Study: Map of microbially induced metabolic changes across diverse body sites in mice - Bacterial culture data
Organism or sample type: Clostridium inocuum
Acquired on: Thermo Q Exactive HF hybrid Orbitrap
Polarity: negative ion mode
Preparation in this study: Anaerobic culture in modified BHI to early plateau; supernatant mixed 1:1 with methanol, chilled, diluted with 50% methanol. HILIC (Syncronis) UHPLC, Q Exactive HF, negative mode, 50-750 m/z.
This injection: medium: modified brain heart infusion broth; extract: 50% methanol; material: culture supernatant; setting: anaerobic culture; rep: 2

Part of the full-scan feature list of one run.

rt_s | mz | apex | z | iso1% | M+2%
491 | 300.191 | 1.3e4 | - | - | -
491 | 486.233 | 1.3e4 | - | - | -
491 | 216.048 | 8.2e4 | - | - | -
491 | 258.069 | 6.1e4 | - | - | -
491 | 187.072 | 4.5e4 | - | - | -
491 | 421.181 | 2.5e4 | 1 | 17 | -
491 | 211.033 | 1.9e4 | - | - | -
491 | 72.009 | 1.8e4 | - | - | -
491 | 313.139 | 1.8e4 | - | - | -
491 | 187.996 | 1.7e4 | - | - | -
491 | 160.061 | 1.4e4 | - | - | -
491 | 189.012 | 1.2e4 | - | - | -
491 | 105.032 | 1.2e4 | - | - | -
492 | 113.035 | 9.8e4 | - | - | -
492 | 230.113 | 4.8e4 | - | - | -
492 | 114.019 | 4.5e4 | - | - | -
492 | 374.155 | 3.6e4 | 1 | 18 | -
492 | 277.121 | 2.3e4 | - | - | -
492 | 375.187 | 2.2e4 | 1 | 23 | -
492 | 213.048 | 2.2e4 | - | - | -
492 | 273.108 | 2.1e4 | - | - | -
492 | 359.192 | 1.7e4 | - | - | -
492 | 445.228 | 1.3e4 | - | - | -
492 | 398.202 | 1.2e4 | - | - | -
492 | 372.137 | 1.1e4 | - | - | -
493 | 256.129 | 8.2e4 | - | - | -
493 | 379.170 | 2.4e4 | 1 | 17 | -
493 | 182.056 | 1.5e4 | - | - | -
494 | 271.090 | 9.7e4 | - | - | -
494 | 412.218 | 7.6e4 | 1 | 20 | -
494 | 302.134 | 4.3e4 | 1 | 14 | -
494 | 435.186 | 3.2e4 | 1 | 20 | -
494 | 704.305 | 3.1e4 | 1 | 42 | -
494 | 594.250 | 2.7e4 | - | - | -
494 | 262.085 | 1.9e4 | - | - | -
494 | 366.129 | 1.4e4 | - | - | -
494 | 337.150 | 1.3e4 | - | - | -
494 | 494.221 | 1.2e4 | - | - | -
494 | 148.061 | 1.2e4 | - | - | -
494 | 146.923 | 3.6e4 | - | - | -
494 | 369.137 | 1.7e4 | - | - | -
494 | 241.118 | 1.3e4 | - | - | -
494 | 251.077 | 1.2e4 | - | - | -
494 | 498.255 | 1.0e4 | - | - | -
494 | 419.213 | 1.0e4 | - | - | -
495 | 318.165 | 8.8e4 | - | - | -
495 | 655.255 | 6.4e4 | - | - | -
495 | 672.333 | 4.8e4 | 1 | 29 | -
495 | 257.074 | 3.8e4 | - | - | -
495 | 294.108 | 3.1e4 | - | - | -
495 | 372.187 | 1.7e4 | - | - | -
495 | 642.320 | 1.7e4 | - | - | -
495 | 503.275 | 1.4e4 | - | - | -
496 | 477.281 | 3.4e4 | - | - | -
496 | 92.920 | 1.9e4 | - | - | -
496 | 420.197 | 1.5e4 | - | - | -
496 | 224.076 | 1.4e4 | - | - | -
496 | 138.906 | 1.3e4 | - | - | -
496 | 178.071 | 1.2e4 | - | - | -
496 | 339.836 | 1.1e4 | - | - | -
496 | 413.202 | 1.1e4 | - | - | -
497 | 102.948 | 9.4e4 | - | - | -
497 | 170.870 | 8.1e4 | - | - | -
497 | 336.857 | 7.7e4 | - | - | -
497 | 134.864 | 7.2e4 | - | - | -
497 | 323.027 | 7.2e4 | - | - | -
497 | 663.297 | 6.9e4 | 1 | 29 | -
497 | 332.145 | 6.5e4 | 1 | 15 | -
497 | 128.877 | 6.5e4 | - | - | -
497 | 180.899 | 6.0e4 | - | - | -
497 | 328.111 | 5.8e4 | - | - | -
497 | 172.867 | 5.0e4 | - | - | -
497 | 134.865 | 4.6e4 | - | - | -
497 | 331.161 | 4.6e4 | 1 | 13 | -
497 | 136.909 | 4.6e4 | - | - | -
497 | 258.914 | 4.3e4 | - | - | -
497 | 164.835 | 4.0e4 | - | - | -
497 | 484.239 | 3.6e4 | - | - | -
497 | 171.077 | 3.5e4 | - | - | -
497 | 390.868 | 3.0e4 | - | - | -
497 | 362.874 | 2.8e4 | 1 | 25 | -
497 | 144.943 | 2.6e4 | - | - | -
497 | 136.862 | 2.5e4 | - | - | -
497 | 349.865 | 2.0e4 | - | - | -
497 | 248.959 | 2.0e4 | - | - | -
497 | 312.116 | 2.0e4 | - | - | -
497 | 189.931 | 1.9e4 | - | - | -
497 | 167.996 | 1.8e4 | - | - | -
497 | 298.100 | 1.8e4 | - | - | -
497 | 182.896 | 1.7e4 | - | - | -
497 | 270.119 | 1.7e4 | - | - | -
497 | 299.918 | 1.6e4 | - | - | -
497 | 338.857 | 1.5e4 | - | - | -
497 | 358.172 | 1.4e4 | - | - | -
497 | 181.071 | 1.3e4 | - | - | -
497 | 404.844 | 1.2e4 | - | - | -
497 | 145.941 | 1.1e4 | - | - | -
497 | 326.902 | 1.1e4 | - | - | -
497 | 317.019 | 1.1e4 | - | - | -
497 | 510.215 | 1.1e4 | - | - | -
